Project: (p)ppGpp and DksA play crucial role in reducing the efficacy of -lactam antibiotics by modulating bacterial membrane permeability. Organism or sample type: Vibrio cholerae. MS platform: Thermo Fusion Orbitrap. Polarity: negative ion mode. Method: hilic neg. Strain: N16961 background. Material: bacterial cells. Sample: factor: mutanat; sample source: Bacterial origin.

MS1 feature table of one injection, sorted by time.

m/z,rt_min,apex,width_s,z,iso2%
134.9433,7.03,6.8e4,19,-,-
492.8727,7.03,6.1e4,7,-,-
238.9940,7.09,1.4e6,7,1,-
336.9711,7.09,1.1e6,7,-,-
294.9605,7.09,3.5e5,5,-,-
434.9481,7.09,3.3e5,5,-,-
322.9554,7.09,2.2e5,5,-,-
224.9783,7.09,2.0e5,7,-,-
338.9693,7.09,1.5e5,5,-,-
278.9293,7.09,1.2e5,5,-,-
262.9554,7.09,1.0e5,5,-,-
179.0381,7.09,6.0e4,9,-,-
320.9971,7.12,2.1e6,7,1,7
403.0001,7.12,1.9e6,5,1,6
485.0032,7.12,1.3e6,7,1,6
567.0063,7.12,8.4e5,7,-,-
360.9896,7.12,5.1e5,5,-,-
278.9866,7.12,4.1e5,7,-,-
388.9845,7.12,3.8e5,5,-,-
306.9815,7.12,3.6e5,7,-,-
442.9927,7.12,3.2e5,5,-,-
470.9876,7.12,3.1e5,5,-,-
590.9676,7.12,2.5e5,7,-,-
552.9908,7.12,2.4e5,7,-,-
508.9645,7.12,2.3e5,5,-,-
664.9837,7.12,1.8e5,5,-,-
524.9957,7.12,1.7e5,5,-,-
141.0353,7.12,1.7e5,34,-,-
634.9939,7.12,1.7e5,7,-,-
426.9614,7.12,1.5e5,5,-,-
746.9866,7.12,9.8e4,7,-,-
346.9740,7.12,8.4e4,5,-,-
428.9771,7.12,6.8e4,5,-,-
576.9519,7.12,6.5e4,5,-,-
118.9693,7.15,1.6e5,9,-,-
650.0132,7.15,8.8e4,9,-,-
836.9769,7.15,7.0e4,7,-,-
140.5738,7.15,5.8e4,9,-,-
128.0044,7.18,2.4e5,10,-,-
124.0014,7.18,1.8e5,9,-,-
141.0328,7.18,1.2e5,7,-,-
116.9723,7.21,5.4e5,27,-,-
362.9819,7.21,2.4e5,34,1,32
112.9855,7.21,1.8e5,28,-,-
140.9950,7.23,1.6e5,14,-,-
140.5721,7.23,1.2e5,21,-,-
141.4631,7.23,1.2e5,21,-,-
762.9614,7.23,1.0e5,32,1,23
331.0001,7.27,2.4e5,34,1,-
280.9787,7.27,2.2e5,34,-,-
248.9969,7.27,1.8e5,35,-,-
523.0012,7.27,1.2e5,30,-,-
614.9863,7.27,1.0e5,34,-,-
605.0045,7.27,8.6e4,30,1,-
586.9744,7.27,8.4e4,30,2,-
198.9755,7.27,6.4e4,34,-,-
127.0011,7.30,7.4e6,34,1,1
140.9959,7.30,2.4e5,21,-,-
642.9812,7.30,2.0e5,30,1,-
560.9780,7.30,1.9e5,32,1,-
413.0033,7.30,1.9e5,32,1,-
276.9919,7.30,1.7e5,32,-,-
709.9792,7.30,1.6e5,29,-,-
495.0063,7.30,1.4e5,32,-,-
440.9981,7.30,1.3e5,29,1,-
478.9749,7.30,1.2e5,32,-,-
493.9940,7.30,1.2e5,32,-,-
396.9720,7.30,1.2e5,34,-,-
784.9744,7.30,7.7e4,9,-,-
680.9580,7.30,6.9e4,35,-,-
567.9859,7.30,6.5e4,25,-,-
825.9763,7.30,6.4e4,16,-,-
532.9833,7.30,6.3e4,36,-,-
687.0071,7.30,5.8e4,29,-,-
291.0076,7.33,3.4e6,32,1,2
209.0044,7.33,1.4e6,34,-,-
141.0378,7.33,2.3e5,23,-,-
346.0190,7.33,2.1e5,32,-,-
358.9951,7.33,1.9e5,30,-,-
118.9694,7.33,1.8e5,30,-,-
264.0161,7.33,1.3e5,35,1,-
373.0106,7.36,3.1e6,32,1,-
724.9845,7.36,1.9e5,29,1,-
444.9849,7.36,1.8e5,32,-,-
844.9646,7.36,1.4e5,30,-,-
608.9902,7.36,1.4e5,29,-,-
970.9943,7.36,1.2e5,27,-,-
649.9891,7.36,1.0e5,27,2,-
731.9925,7.36,1.0e5,27,-,-
860.9960,7.36,9.9e4,30,-,-
843.0169,7.36,9.0e4,22,-,-
282.9759,7.36,6.9e4,34,-,-
127.9964,7.36,6.9e4,34,-,-
668.9777,7.39,1.7e5,23,-,-
526.9879,7.39,1.5e5,29,1,31
627.9760,7.39,1.2e5,29,2,-
696.9893,7.39,1.1e5,34,-,-
914.9873,7.39,1.1e5,23,-,-
657.4988,7.39,1.1e5,27,-,-
813.9957,7.39,9.1e4,25,-,-
761.0136,7.39,8.1e4,23,-,-
446.9821,7.39,6.5e4,32,-,-
594.9898,7.39,6.2e4,30,-,-
658.0003,7.42,2.4e5,27,-,-
210.0077,7.42,8.0e4,34,-,-
751.4819,7.42,6.3e4,27,-,-
937.0016,7.42,6.3e4,23,-,-
673.0285,7.42,6.2e4,27,-,-
455.0136,7.45,2.2e6,30,1,-
509.0218,7.45,1.0e6,30,-,-
143.0208,7.45,8.0e5,34,1,-
575.9970,7.45,2.1e5,30,-,-
865.0298,7.45,1.4e5,29,-,-
888.9907,7.45,1.3e5,29,1,-
778.9925,7.45,1.3e5,30,-,-
772.9947,7.45,1.2e5,25,-,-
955.9887,7.45,8.6e4,20,-,-
686.5195,7.45,7.0e4,14,-,-
305.0884,7.45,7.0e4,20,-,-
690.9919,7.48,1.4e5,29,-,-
821.5052,7.48,1.4e5,22,-,-
944.5100,7.48,8.2e4,16,-,-
533.9924,7.48,7.7e4,25,-,-
492.9905,7.51,1.1e6,30,-,-
615.9954,7.51,3.2e5,25,1,-
932.0280,7.51,2.7e5,14,1,-
783.0264,7.51,2.6e5,27,-,-
926.9679,7.51,2.3e5,27,-,-
750.9808,7.51,1.7e5,25,1,-
832.9844,7.51,1.6e5,22,-,-
932.5293,7.51,1.3e5,14,-,-
925.0205,7.51,1.1e5,13,-,-
973.5314,7.51,1.1e5,14,-,-
616.4972,7.51,1.1e5,23,-,-
802.0148,7.51,1.0e5,22,2,-
895.9992,7.51,8.6e4,22,-,-
375.0148,7.51,8.2e4,30,-,-
645.0164,7.51,7.9e4,20,2,-
833.4860,7.51,7.5e4,22,-,-
720.0114,7.51,7.5e4,23,2,-
659.0014,7.51,7.0e4,25,-,-
797.5442,7.51,6.8e4,14,-,-
966.0222,7.51,6.1e4,16,2,-
925.5214,7.51,5.8e4,9,-,-
387.0263,7.54,3.3e7,29,1,2
469.0293,7.54,2.3e7,23,1,3
551.0325,7.54,1.6e7,22,1,3
633.0355,7.54,9.9e6,22,1,4
715.0385,7.54,6.1e6,20,1,5
797.0420,7.54,1.9e6,22,1,7
537.0168,7.54,1.7e6,29,1,-
656.9968,7.54,1.6e6,27,-,-
574.9936,7.54,1.4e6,30,-,-
739.0001,7.54,1.4e6,25,1,4
821.0034,7.54,1.3e6,23,1,4
427.0187,7.54,1.2e6,32,1,3
903.0066,7.54,1.2e6,22,1,6
619.0199,7.54,1.1e6,29,1,4
879.0453,7.54,1.0e6,18,1,6
985.0101,7.54,8.3e5,22,1,6
701.0232,7.54,6.8e5,29,1,6
961.0487,7.54,5.4e5,18,1,9
697.9987,7.54,4.2e5,23,1,-
768.0214,7.54,3.4e5,18,2,-
141.0366,7.54,3.4e5,18,-,-
591.0250,7.54,3.3e5,30,1,-
809.0228,7.54,3.3e5,20,1,-
780.0016,7.54,3.1e5,23,2,-
850.0246,7.54,2.9e5,18,1,-
891.0262,7.54,2.8e5,18,1,-
862.0051,7.54,2.4e5,22,2,-
727.0196,7.54,2.4e5,18,-,-
944.0080,7.54,2.2e5,18,1,-
920.0472,7.54,2.0e5,14,1,-
973.0295,7.54,2.0e5,11,1,-
141.0010,7.54,2.0e5,20,-,-
739.5018,7.54,1.8e5,22,2,-
838.0437,7.54,1.8e5,12,1,-
686.0179,7.54,1.6e5,20,-,-
141.0332,7.54,1.6e5,23,-,-
809.5246,7.54,1.6e5,18,-,-
791.9827,7.54,1.6e5,25,-,-
850.5262,7.54,1.4e5,16,-,-
806.9881,7.54,1.4e5,29,1,-
510.0253,7.54,1.3e5,30,1,-
873.9860,7.54,1.1e5,25,-,-
903.5087,7.54,1.1e5,16,-,-
854.9981,7.54,1.0e5,25,-,-
727.5216,7.54,9.9e4,18,-,-
879.5470,7.54,9.7e4,14,-,-
140.5734,7.54,8.9e4,12,-,-
884.0182,7.54,8.8e4,18,1,-
913.0399,7.54,8.2e4,11,-,-
961.5501,7.54,8.2e4,9,2,-
756.0402,7.54,7.8e4,13,-,-
985.5117,7.54,7.7e4,11,-,-
838.5451,7.54,7.4e4,11,-,-
872.0379,7.54,7.0e4,18,-,-
575.4954,7.54,7.0e4,25,-,-
996.9908,7.54,6.8e4,14,-,-
